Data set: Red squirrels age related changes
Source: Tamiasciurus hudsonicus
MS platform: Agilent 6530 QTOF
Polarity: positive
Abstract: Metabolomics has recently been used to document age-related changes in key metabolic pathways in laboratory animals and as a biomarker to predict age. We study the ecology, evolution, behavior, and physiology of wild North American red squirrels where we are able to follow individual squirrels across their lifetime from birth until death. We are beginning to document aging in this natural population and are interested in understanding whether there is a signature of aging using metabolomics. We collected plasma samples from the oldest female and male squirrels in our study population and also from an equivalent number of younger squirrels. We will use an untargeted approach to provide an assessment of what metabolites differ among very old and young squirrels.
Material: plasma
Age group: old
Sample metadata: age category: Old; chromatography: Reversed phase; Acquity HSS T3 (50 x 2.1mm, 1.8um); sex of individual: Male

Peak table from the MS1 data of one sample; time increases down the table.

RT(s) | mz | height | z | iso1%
1458 | 792.548 | 8.1e3 | 1 | 57
1458 | 802.550 | 8.0e3 | - | -
1458 | 420.749 | 5.4e3 | 2 | 58
1458 | 811.532 | 4.3e3 | - | -
1458 | 372.273 | 3.9e3 | 2 | 59
1458 | 419.749 | 1.1e4 | 2 | 52
1458 | 810.539 | 5.5e3 | - | -
1458 | 418.748 | 3.5e3 | - | -
1458 | 772.575 | 3.2e3 | 1 | 37
1459 | 816.548 | 6.9e3 | 2 | 79
1459 | 504.345 | 4.4e3 | 1 | 34
1459 | 617.279 | 3.4e3 | 1 | 39
1460 | 822.530 | 5.7e3 | 2 | 89
1460 | 821.540 | 2.6e3 | - | -
1460 | 813.542 | 1.1e4 | 2 | 108
1460 | 825.540 | 7.0e3 | 2 | 100
1460 | 431.750 | 4.4e3 | 2 | 83
1460 | 385.169 | 3.0e3 | 1 | 28
1461 | 835.028 | 3.3e3 | - | -
1461 | 444.760 | 2.8e3 | - | -
1461 | 764.522 | 1.5e4 | 1 | 48
1461 | 435.768 | 5.6e3 | 2 | 46
1461 | 739.573 | 4.9e3 | - | -
1461 | 838.547 | 2.7e3 | 2 | 96
1462 | 423.768 | 8.5e3 | 2 | 43
1462 | 814.547 | 8.4e3 | 2 | 62
1462 | 432.755 | 4.5e3 | 2 | 48
1462 | 817.550 | 4.3e3 | 2 | 65
1462 | 836.036 | 2.8e3 | 2 | 91
1462 | 478.329 | 1.1e4 | 1 | 27
1462 | 361.166 | 5.0e3 | 1 | 25
1462 | 591.264 | 4.9e3 | - | -
1462 | 824.031 | 4.0e3 | 2 | 67
1463 | 801.540 | 1.5e4 | 2 | 97
1463 | 811.563 | 6.6e3 | - | -
1463 | 361.169 | 4.9e3 | 1 | 25
1463 | 811.027 | 6.3e3 | 1 | 65
1465 | 790.562 | 4.0e3 | - | -
1465 | 789.541 | 4.3e3 | 2 | 113
1465 | 740.528 | 3.1e3 | - | -
1465 | 798.536 | 2.7e3 | 2 | 95
1469 | 716.521 | 4.2e3 | - | -
1470 | 777.541 | 1.5e4 | 2 | 99
1470 | 786.533 | 7.6e3 | 2 | 87
1470 | 790.542 | 6.5e3 | - | -
1470 | 854.567 | 4.4e3 | 1 | 60
1470 | 406.748 | 3.4e3 | 2 | 54
1470 | 478.330 | 1.1e4 | 1 | 30
1470 | 407.749 | 4.7e3 | 2 | 53
1470 | 754.571 | 3.5e3 | 1 | 56
1470 | 420.260 | 3.2e3 | 2 | 58
1470 | 793.034 | 2.8e3 | - | -
1470 | 381.352 | 2.7e3 | - | -
1471 | 805.556 | 1.4e4 | - | -
1471 | 410.762 | 3.9e3 | - | -
1471 | 802.547 | 1.1e4 | 2 | 104
1471 | 814.567 | 7.9e3 | - | -
1471 | 806.056 | 4.7e3 | - | -
1471 | 812.036 | 4.6e3 | - | -
1471 | 743.597 | 3.1e3 | 1 | 59
1472 | 820.584 | 1.0e4 | 1 | 55
1472 | 836.546 | 3.5e3 | 2 | 139
1472 | 827.554 | 9.2e3 | 2 | 94
1472 | 361.168 | 4.4e3 | 1 | 25
1472 | 432.756 | 3.9e3 | - | -
1472 | 431.755 | 2.7e3 | 2 | 61
1473 | 768.582 | 1.1e4 | 1 | 49
1473 | 815.559 | 8.8e3 | 2 | 94
1473 | 746.569 | 7.9e3 | 1 | 44
1473 | 824.542 | 4.6e3 | 2 | 88
1475 | 788.589 | 4.7e3 | - | -
1477 | 803.556 | 1.7e4 | 2 | 100
1477 | 812.550 | 9.5e3 | 2 | 78
1477 | 337.168 | 6.3e3 | 1 | 22
1477 | 805.060 | 4.7e3 | - | -
1477 | 811.573 | 4.1e3 | - | -
1477 | 504.345 | 1.1e4 | 1 | 27
1477 | 617.279 | 5.2e3 | 1 | 43
1477 | 419.756 | 3.6e3 | - | -
1477 | 421.755 | 2.7e3 | 2 | 44
1478 | 431.389 | 1.7e4 | 1 | 29
1478 | 430.380 | 7.9e3 | - | -
1478 | 859.600 | 5.2e3 | 1 | 30
1478 | 429.376 | 3.0e3 | - | -
1478 | 886.513 | 2.8e3 | 1 | 58
1478 | 421.259 | 2.8e3 | - | -
1478 | 818.564 | 1.3e4 | - | -
1478 | 127.958 | 4.3e3 | - | -
1478 | 748.530 | 3.5e3 | 1 | 51
1478 | 868.546 | 2.8e3 | 1 | 63
1479 | 168.983 | 1.5e4 | 1 | 20
1479 | 145.955 | 8.9e3 | 1 | 9
1479 | 99.970 | 7.4e3 | - | -
1479 | 141.960 | 6.8e3 | - | -
1479 | 140.995 | 6.5e3 | - | -
1479 | 842.568 | 6.0e3 | 1 | 62
1479 | 385.280 | 5.9e3 | 2 | 50
1479 | 777.062 | 3.7e3 | 2 | 98
1479 | 173.961 | 3.7e3 | - | -
1479 | 101.965 | 3.5e3 | - | -
1479 | 182.972 | 3.1e3 | - | -
1479 | 159.982 | 2.9e3 | - | -
1479 | 142.990 | 2.8e3 | - | -
1479 | 799.575 | 2.8e3 | - | -
1479 | 184.986 | 1.7e4 | 1 | 8
1479 | 84.960 | 1.7e4 | - | -
1479 | 420.756 | 5.2e3 | - | -
1480 | 795.570 | 1.3e4 | - | -
1480 | 423.769 | 8.5e3 | 2 | 49
1480 | 478.331 | 5.1e3 | 1 | 29
1480 | 405.770 | 4.5e3 | - | -
1480 | 798.055 | 4.2e3 | 1 | 42
1480 | 819.058 | 3.4e3 | - | -
1480 | 433.268 | 2.9e3 | - | -
1480 | 824.553 | 2.8e3 | 2 | 93
1481 | 780.569 | 8.1e3 | 1 | 58
1481 | 858.597 | 8.0e3 | - | -
1481 | 788.573 | 1.2e4 | - | -
1481 | 789.565 | 6.0e3 | - | -
1481 | 925.514 | 3.1e3 | - | -
1482 | 591.265 | 6.4e3 | 1 | 42
1482 | 671.575 | 2.7e3 | 1 | 53
1483 | 828.561 | 3.1e3 | 2 | 89
1483 | 724.528 | 5.2e3 | 1 | 52
1483 | 813.054 | 3.3e3 | - | -
1484 | 819.050 | 3.2e3 | - | -
1484 | 756.559 | 1.6e4 | 1 | 51
1484 | 816.573 | 7.9e3 | - | -
1484 | 417.769 | 5.7e3 | 2 | 51
1484 | 726.545 | 4.4e3 | 1 | 43
1485 | 742.572 | 1.2e4 | 1 | 51
1485 | 814.579 | 4.9e3 | - | -
1485 | 436.777 | 3.2e3 | 2 | 60
1485 | 838.570 | 2.6e3 | - | -
1485 | 822.592 | 7.7e3 | - | -
1485 | 425.277 | 6.4e3 | 2 | 38
1485 | 750.545 | 3.9e3 | 1 | 52
1485 | 829.573 | 3.1e3 | 2 | 84
1485 | 764.553 | 2.9e3 | 1 | 59
1486 | 424.777 | 1.3e4 | 2 | 63
1486 | 605.283 | 3.4e3 | 1 | 36
1486 | 530.361 | 3.1e3 | 1 | 43
1486 | 405.770 | 1.1e4 | 2 | 48
1486 | 820.063 | 4.3e3 | - | -
1486 | 337.166 | 3.5e3 | 1 | 21
1486 | 492.345 | 3.5e3 | 1 | 31
1486 | 833.055 | 2.7e3 | - | -
1486 | 792.053 | 2.6e3 | 1 | 44
1487 | 798.056 | 5.9e3 | 1 | 38
1487 | 817.063 | 4.9e3 | 1 | 32
1487 | 800.565 | 3.7e3 | 2 | 85
1487 | 825.556 | 3.5e3 | 2 | 90
1489 | 803.556 | 1.6e4 | 2 | 92
1489 | 813.043 | 6.5e3 | 1 | 54
1489 | 420.756 | 1.0e4 | - | -
1490 | 412.771 | 5.8e3 | - | -
1490 | 421.756 | 5.6e3 | 2 | 44
1490 | 506.360 | 4.9e3 | 1 | 35
1490 | 619.294 | 4.4e3 | 1 | 49
1490 | 419.755 | 2.9e3 | - | -
1490 | 742.540 | 9.0e3 | 1 | 48
1490 | 796.064 | 3.4e3 | - | -
1491 | 790.572 | 1.3e4 | - | -
1491 | 816.564 | 5.8e3 | - | -
1491 | 791.564 | 1.2e4 | 2 | 60
1491 | 814.567 | 3.5e3 | - | -
1491 | 403.775 | 3.0e3 | 2 | 51
1492 | 818.603 | 1.4e4 | 1 | 62
1492 | 758.607 | 1.2e4 | 1 | 39
1492 | 750.544 | 6.2e3 | 1 | 52
1492 | 795.061 | 4.2e3 | - | -
1492 | 801.047 | 3.7e3 | 2 | 92
1492 | 840.582 | 3.3e3 | 1 | 71
1492 | 793.057 | 2.8e3 | - | -
1492 | 802.549 | 2.6e3 | - | -
1492 | 805.061 | 4.5e3 | - | -
1493 | 766.574 | 8.7e3 | 1 | 52
1494 | 779.560 | 1.7e4 | 2 | 100
1494 | 788.548 | 8.1e3 | 2 | 79
1494 | 771.569 | 4.8e3 | 2 | 86
1494 | 776.562 | 4.3e3 | - | -
1494 | 781.056 | 4.1e3 | 1 | 45
1495 | 339.183 | 8.3e3 | 1 | 22
1495 | 421.266 | 5.2e3 | 2 | 56
1495 | 407.757 | 4.7e3 | 2 | 50
1495 | 801.561 | 3.6e3 | - | -
1495 | 391.775 | 2.9e3 | - | -
1495 | 780.573 | 1.7e4 | 1 | 42
1495 | 478.330 | 1.6e4 | 1 | 28
1495 | 591.262 | 6.2e3 | 1 | 46
1495 | 800.588 | 4.0e3 | - | -
1495 | 805.563 | 3.7e3 | - | -
1495 | 808.062 | 3.4e3 | - | -
1495 | 814.053 | 2.9e3 | - | -
1495 | 860.606 | 2.9e3 | 1 | 56
1496 | 758.578 | 6.3e3 | - | -
1496 | 778.569 | 2.7e3 | - | -
1496 | 140.995 | 7.7e3 | - | -
1496 | 127.957 | 5.8e3 | - | -
1496 | 756.583 | 3.7e3 | - | -
